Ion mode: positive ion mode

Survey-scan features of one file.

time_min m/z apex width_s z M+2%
17.08 586.529 5.2e1 11 - -
17.08 542.552 3.8e1 5 - -
17.08 657.610 3.6e1 3 - -
17.08 480.447 3.0e1 3 - -
17.08 557.482 3.0e1 5 - -
17.08 514.524 2.8e1 8 - -
17.08 772.741 1.7e1 7 - -
17.09 601.529 6.1e1 4 - -
17.09 508.476 5.1e1 4 - -
17.09 720.705 4.2e1 5 - -
17.09 443.327 3.7e1 4 - -
17.09 411.337 3.6e1 6 - -
17.09 544.483 3.2e1 13 - -
17.09 701.659 3.2e1 4 - -
17.09 511.502 3.1e1 5 - -
17.09 681.694 2.9e1 5 - -
17.09 472.485 1.6e1 4 - -
17.10 690.675 6.3e1 8 - -
17.10 631.595 5.8e1 5 - -
17.10 561.503 5.3e1 7 - -
17.10 157.084 5.0e1 6 - -
17.10 532.470 4.2e1 7 - -
17.10 494.459 4.0e1 7 - -
17.10 484.480 3.2e1 6 - -
17.10 903.738 3.1e1 10 - -
17.10 486.492 2.6e1 5 - -
17.10 703.538 1.9e1 4 - -
17.10 583.876 1.5e1 7 - -
17.11 651.655 5.0e1 4 - -
17.11 625.627 4.9e1 4 - -
17.11 629.570 4.8e1 10 - -
17.11 469.921 4.4e1 8 - -
17.11 838.830 3.1e1 4 - -
17.11 489.419 1.6e1 5 - -
17.12 656.596 6.5e1 14 - -
17.12 546.494 5.8e1 11 - -
17.12 684.628 5.6e1 9 1 -
17.12 558.490 4.5e1 4 - -
17.12 584.604 4.3e1 4 - -
17.12 693.686 4.0e1 3 - -
17.12 547.482 3.9e1 5 - -
17.12 559.497 3.4e1 9 - -
17.12 619.443 2.8e1 6 - -
17.12 682.619 2.7e1 6 - -
17.12 603.557 6.5e1 13 - -
17.12 631.583 6.3e1 9 - -
17.13 553.542 6.7e1 18 - -
17.13 649.638 6.6e1 24 - -
17.13 534.491 5.7e1 2 - -
17.13 663.651 5.2e1 24 - -
17.13 549.505 5.0e1 3 - -
17.13 601.539 5.0e1 14 - -
17.13 129.987 3.6e1 37 - -
17.13 959.578 3.5e1 5 - -
17.13 355.274 2.6e1 3 - -
17.13 740.682 2.5e1 5 - -
17.13 611.491 1.8e1 5 - -
17.14 512.515 5.6e1 3 - -
17.14 498.899 5.5e1 18 - -
17.14 583.576 4.9e1 6 - -
17.14 643.579 4.3e1 5 - -
17.14 541.547 4.1e1 6 - -
17.14 482.454 3.3e1 5 - -
17.14 537.912 2.7e1 6 - -
17.14 974.808 2.0e1 5 - -
17.15 642.574 6.1e1 6 - -
17.15 506.463 3.8e1 14 - -
17.15 393.288 3.8e1 5 - -
17.15 687.656 3.6e1 5 - -
17.15 575.391 2.6e1 5 - -
17.15 699.630 2.5e1 6 - -
17.15 447.895 2.1e1 9 - -
17.15 243.942 2.0e1 8 - -
17.15 1074.736 1.6e1 4 - -
17.16 621.607 6.7e1 20 - -
17.16 627.552 4.1e1 5 - -
17.16 598.524 4.0e1 5 - -
17.16 701.670 3.3e1 2 - -
17.16 545.469 3.2e1 12 - -
17.16 495.460 2.2e1 12 - -
17.17 670.624 5.9e1 11 - -
17.17 634.871 5.3e1 11 - -
17.17 706.707 5.0e1 8 - -
17.17 585.514 4.9e1 6 - -
17.17 720.728 4.3e1 5 - -
17.17 903.728 3.9e1 5 1 -
17.17 569.466 2.4e1 2 - -
17.18 659.621 5.5e1 22 - -
17.18 558.499 3.9e1 3 - -
17.18 730.706 3.8e1 5 - -
17.18 511.492 3.4e1 5 - -
17.18 547.486 3.4e1 5 - -
17.18 577.539 6.8e1 20 - -
17.18 686.642 6.2e1 15 - -
17.18 692.697 6.1e1 4 - -
17.18 553.532 5.5e1 5 - -
17.18 537.505 5.4e1 8 - -
17.18 498.490 4.6e1 10 - -
17.18 494.466 4.2e1 5 - -
17.18 714.669 3.9e1 9 - -
17.18 401.925 2.5e1 4 - -
17.19 560.508 6.6e1 28 - -
17.19 586.526 5.8e1 7 - -
17.19 661.635 5.4e1 10 - -
17.19 561.503 4.6e1 2 - -
17.19 641.562 4.3e1 6 - -
17.19 705.695 4.0e1 5 - -
17.19 484.473 3.0e1 6 - -
17.19 727.674 2.7e1 3 - -
17.19 841.782 1.9e1 9 - -
17.19 476.427 1.2e1 5 - -
17.20 615.545 5.5e1 6 - -
17.20 702.673 5.4e1 10 - -
17.20 682.630 4.3e1 4 - -
17.20 357.254 2.4e1 8 - -
17.20 919.739 1.1e1 3 - -
17.21 600.536 6.5e1 8 - -
17.21 684.641 5.3e1 8 - -
17.21 583.598 4.8e1 6 - -
17.21 696.637 4.0e1 8 - -
17.21 655.571 3.5e1 8 - -
17.21 673.869 2.7e1 10 - -
17.21 768.722 2.2e1 6 - -
17.21 391.280 2.0e1 4 - -
17.22 635.620 6.7e1 26 - -
17.22 603.549 6.3e1 3 - -
17.22 597.618 4.1e1 5 - -
17.22 469.926 4.0e1 7 - -
17.22 683.608 3.3e1 9 - -
17.22 938.750 3.0e1 3 - -
17.22 719.726 2.3e1 5 - -
17.22 502.431 2.0e1 6 - -
17.23 508.484 5.5e1 10 - -
17.23 687.658 4.1e1 7 - -
17.23 699.644 3.6e1 8 - -
17.23 756.728 2.4e1 3 - -
17.23 534.492 6.4e1 8 - -
17.23 651.659 5.8e1 3 - -
17.23 627.569 4.8e1 6 - -
17.23 663.658 4.7e1 4 - -
17.23 542.550 3.5e1 8 - -
17.23 556.468 1.9e1 4 - -
17.23 454.441 1.8e1 6 - -
17.23 778.517 1.8e1 4 - -
17.23 515.393 1.5e1 6 - -
17.24 526.525 6.5e1 6 - -
17.24 563.523 5.9e1 12 - -
17.24 677.667 5.2e1 4 - -
17.24 639.641 4.9e1 5 - -
17.24 671.614 3.5e1 6 - -
17.24 722.531 3.4e1 4 - -
17.24 521.486 3.0e1 6 - -
17.24 485.363 2.0e1 4 - -
17.25 675.643 4.3e1 4 - -
17.25 1084.782 3.5e1 2 - -
17.25 401.933 3.0e1 4 - -
17.25 819.523 2.3e1 7 - -
17.25 471.331 1.6e1 3 - -
17.26 656.607 5.8e1 5 - -
17.26 747.519 5.1e1 4 1 -
17.26 665.657 5.0e1 3 - -
17.26 1348.880 4.8e1 4 - -
17.26 570.582 4.7e1 4 - -
17.26 777.526 4.3e1 6 - -
17.26 734.774 4.2e1 4 - -
17.26 737.536 3.3e1 3 - -
17.26 612.627 3.3e1 4 - -
17.26 612.530 3.3e1 5 - -
17.26 708.743 2.6e1 6 - -
17.26 735.746 2.4e1 5 - -
17.26 326.871 2.2e1 7 - -
17.26 651.858 2.0e1 6 - -
17.26 706.482 1.8e1 4 - -
17.27 565.540 6.5e1 13 - -
17.27 579.552 6.5e1 4 - -
17.27 413.272 5.7e1 6 - -
17.27 731.487 5.1e1 5 - -
17.27 509.479 3.9e1 5 - -
17.28 654.600 4.6e1 4 - -
17.28 587.511 4.2e1 3 - -
17.28 406.325 3.6e1 5 - -
17.28 129.987 3.2e1 15 - -
17.28 713.653 3.0e1 7 - -
17.28 605.893 2.9e1 3 - -
17.28 685.647 2.8e1 5 - -
17.28 478.423 2.2e1 5 - -
17.29 496.473 4.7e1 8 - -
17.29 730.695 3.4e1 4 - -
17.29 974.796 3.0e1 12 - -
17.29 530.825 2.2e1 3 - -
17.29 385.278 2.0e1 4 - -
17.29 498.900 5.9e1 7 - -
17.29 661.624 5.7e1 5 - -
17.29 555.557 4.6e1 6 - -
17.29 625.638 4.6e1 9 - -
17.29 469.912 4.3e1 3 - -
17.29 558.494 3.7e1 5 - -
17.29 701.669 2.8e1 8 - -
17.29 484.482 2.7e1 3 - -
17.30 642.584 6.6e1 12 - -
17.30 563.534 5.2e1 4 - -
17.30 722.737 3.4e1 3 - -
17.30 671.629 2.8e1 3 - -
17.30 441.290 2.6e1 3 - -
17.30 136.017 1.3e1 5 - -
17.31 802.774 4.1e1 8 - -
17.31 401.927 3.1e1 3 - -
17.32 581.565 6.6e1 5 - -
17.32 443.328 4.9e1 9 - -
17.32 561.491 4.3e1 5 - -
17.32 494.468 3.9e1 3 - -
17.32 528.534 3.1e1 8 - -
17.32 741.864 2.8e1 19 - -
17.32 909.779 2.6e1 3 - -
17.33 627.551 5.2e1 4 - -
17.33 572.504 4.9e1 5 - -
17.33 689.661 3.9e1 4 - -
17.34 520.479 5.3e1 13 - -
17.34 586.524 5.1e1 8 - -
17.34 677.658 4.8e1 5 - -
17.34 639.651 4.2e1 5 - -
17.34 657.600 3.5e1 4 - -
17.34 304.969 2.0e1 3 - -
17.34 567.545 6.6e1 5 - -
17.34 623.616 6.6e1 7 - -
17.34 724.689 4.2e1 3 - -
17.34 705.693 3.5e1 5 - -
17.34 514.532 3.3e1 11 - -
17.34 802.795 3.2e1 7 - -
17.34 338.336 3.0e1 3 - -
17.35 157.086 4.5e1 3 - -
17.35 613.530 3.6e1 5 - -
17.35 906.829 3.4e1 3 - -
17.35 482.457 3.4e1 5 - -
17.35 736.771 2.4e1 6 - -
17.35 495.470 2.1e1 8 - -
17.36 510.496 6.1e1 12 - -
17.36 702.860 5.9e1 6 - -
17.36 656.601 5.5e1 5 - -
17.36 684.636 5.3e1 6 - -
17.36 838.815 3.7e1 5 - -
17.36 468.437 2.7e1 7 - -
17.37 589.529 5.9e1 5 - -
17.37 518.464 5.2e1 8 - -
17.37 506.464 4.6e1 6 - -
17.37 682.622 4.0e1 8 - -
17.37 699.648 3.1e1 4 - -
17.37 611.509 2.5e1 6 - -
17.37 486.496 1.8e1 4 - -
17.38 700.664 5.0e1 4 - -
17.38 535.489 4.7e1 6 - -
17.38 558.488 4.3e1 4 - -
17.38 721.569 4.0e1 4 - -
17.38 691.690 3.8e1 10 - -
17.38 544.483 3.0e1 4 - -
17.38 507.463 2.9e1 4 - -
17.38 719.839 2.2e1 2 - -
17.38 500.499 2.1e1 3 - -
17.38 744.479 1.8e1 4 - -
17.39 634.873 6.2e1 7 - -
17.39 659.624 4.1e1 9 - -
17.39 684.203 3.8e1 3 - -
17.39 655.583 3.4e1 4 - -
17.40 512.514 6.0e1 14 - -
17.40 539.535 5.1e1 10 - -
17.40 730.689 4.0e1 4 - -
17.40 605.892 3.5e1 10 - -
17.40 698.214 3.3e1 6 - -
17.40 511.497 2.7e1 6 - -
17.40 326.876 1.9e1 5 - -
17.40 457.321 1.7e1 5 - -
17.40 640.571 4.0e1 4 - -
17.40 685.625 3.8e1 12 - -
17.40 612.634 3.6e1 5 - -
17.40 452.412 2.2e1 4 - -
17.41 520.475 5.0e1 5 - -
17.41 734.768 4.5e1 4 - -
17.41 720.731 3.8e1 3 - -
17.41 746.727 2.8e1 7 - -
17.41 685.197 2.2e1 6 - -
17.41 686.201 2.1e1 6 - -
17.41 841.775 2.0e1 4 - -
17.42 605.574 6.7e1 7 - -
17.42 716.687 5.1e1 3 - -
17.42 706.708 4.9e1 8 - -
17.42 469.915 3.9e1 5 - -
17.42 484.479 3.2e1 5 - -
17.42 750.758 2.6e1 4 - -
17.42 503.425 2.3e1 5 - -
17.42 938.756 1.9e1 6 - -
17.42 107.967 1.8e1 13 - -
17.43 528.547 3.9e1 10 - -
17.43 612.526 3.5e1 6 - -
17.43 509.478 2.9e1 5 - -
17.43 741.855 2.7e1 6 - -
17.43 726.675 2.5e1 8 - -
17.43 1110.777 2.0e1 5 - -
17.43 752.733 1.8e1 3 - -
17.44 686.642 5.9e1 9 - -
17.44 665.643 5.1e1 3 - -
17.44 523.495 5.1e1 4 - -
17.44 413.268 4.8e1 14 - -
17.44 498.496 4.5e1 10 - -
17.44 555.552 4.3e1 5 - -
17.44 487.358 3.5e1 4 - -
17.44 703.683 3.1e1 4 - -
17.44 533.482 3.0e1 3 - -
17.44 740.698 2.7e1 4 - -
17.44 571.478 2.6e1 4 - -
17.44 450.395 1.7e1 4 - -
17.45 600.539 6.4e1 17 - -
17.45 634.860 6.0e1 5 - -
17.45 627.560 5.2e1 6 - -
17.45 569.584 5.1e1 4 - -
17.45 547.495 4.6e1 4 - -
17.45 1006.748 2.3e1 4 - -
17.45 229.139 1.5e1 3 - -
17.45 718.702 4.9e1 9 - -
17.45 714.677 4.7e1 16 - -
17.45 583.597 4.3e1 6 - -
17.45 544.475 3.5e1 6 - -
17.45 518.471 3.2e1 4 - -
17.45 338.334 2.6e1 3 - -
17.45 507.461 2.6e1 2 - -
17.45 500.506 2.4e1 4 - -
17.45 425.351 2.0e1 2 - -
17.45 452.421 1.5e1 5 - -
17.46 661.625 6.0e1 6 - -
17.46 720.716 5.4e1 6 - -
17.46 559.487 4.6e1 6 - -
17.46 677.655 4.6e1 4 - -
17.46 573.506 3.6e1 5 - -
17.46 129.989 3.3e1 13 - -
17.46 742.707 3.1e1 8 - -
17.46 464.414 2.5e1 4 - -
17.46 1013.815 1.9e1 3 - -
17.47 611.615 6.1e1 11 - -
17.47 563.526 6.0e1 11 - -
17.48 551.526 5.4e1 7 - -
17.48 663.660 5.0e1 4 - -
17.48 686.438 4.5e1 5 - -
17.48 613.529 4.4e1 5 - -
17.48 558.496 3.9e1 8 - -
17.48 511.491 2.8e1 3 - -
17.48 717.690 2.4e1 3 - -
17.48 530.827 2.0e1 3 - -
17.49 628.570 6.6e1 13 - -
17.49 115.085 6.4e1 30 - -
17.49 546.493 5.5e1 8 - -
17.49 496.477 4.9e1 10 - -
17.49 639.649 3.4e1 6 - -
17.49 338.339 3.0e1 6 - -
17.49 695.715 2.2e1 3 - -
17.50 589.539 6.4e1 7 - -
17.50 700.660 5.5e1 18 - -
17.50 601.523 5.4e1 7 - -
17.50 584.602 5.4e1 12 - -
17.50 713.652 3.0e1 8 - -
17.50 877.814 2.0e1 4 - -
17.50 543.573 1.8e1 3 - -
17.50 766.685 1.5e1 4 - -
17.50 537.513 5.3e1 5 - -
17.50 641.569 4.3e1 7 - -
17.50 671.616 3.5e1 8 - -
17.50 514.525 3.4e1 6 - -
17.50 494.465 3.4e1 5 - -
17.50 802.783 3.3e1 7 - -
17.50 682.604 3.2e1 5 - -
17.50 557.489 2.8e1 3 - -
17.50 530.454 2.6e1 4 - -
17.50 724.663 2.5e1 4 - -
17.50 456.453 1.5e1 4 - -
17.51 690.681 6.8e1 3 - -
17.51 680.684 6.4e1 5 1 -
17.51 586.529 5.8e1 8 - -
17.51 537.507 5.8e1 9 - -
17.51 547.487 4.4e1 3 - -
17.51 655.577 3.6e1 6 - -
17.51 710.671 3.2e1 5 - -
17.51 504.454 3.0e1 5 - -
17.51 341.255 1.9e1 3 - -
17.52 520.485 5.2e1 9 - -
17.52 556.572 5.1e1 11 - -
17.52 508.486 4.6e1 6 - -
17.52 906.819 4.2e1 8 - -
17.52 542.449 2.2e1 3 - -
17.52 499.492 1.8e1 8 - -
17.52 796.745 1.5e1 4 - -
17.53 565.544 6.6e1 13 - -
17.53 553.546 6.5e1 9 - -
17.53 577.547 6.4e1 12 - -
17.53 617.562 6.1e1 13 - -
17.53 508.477 5.6e1 14 - -
17.53 575.518 5.5e1 12 - -
17.53 572.506 5.3e1 15 - -
17.53 601.514 5.2e1 5 - -
17.53 763.516 3.6e1 6 - -
17.53 585.610 2.4e1 6 - -
17.53 490.428 1.8e1 7 - -
17.53 541.421 1.2e1 4 - -
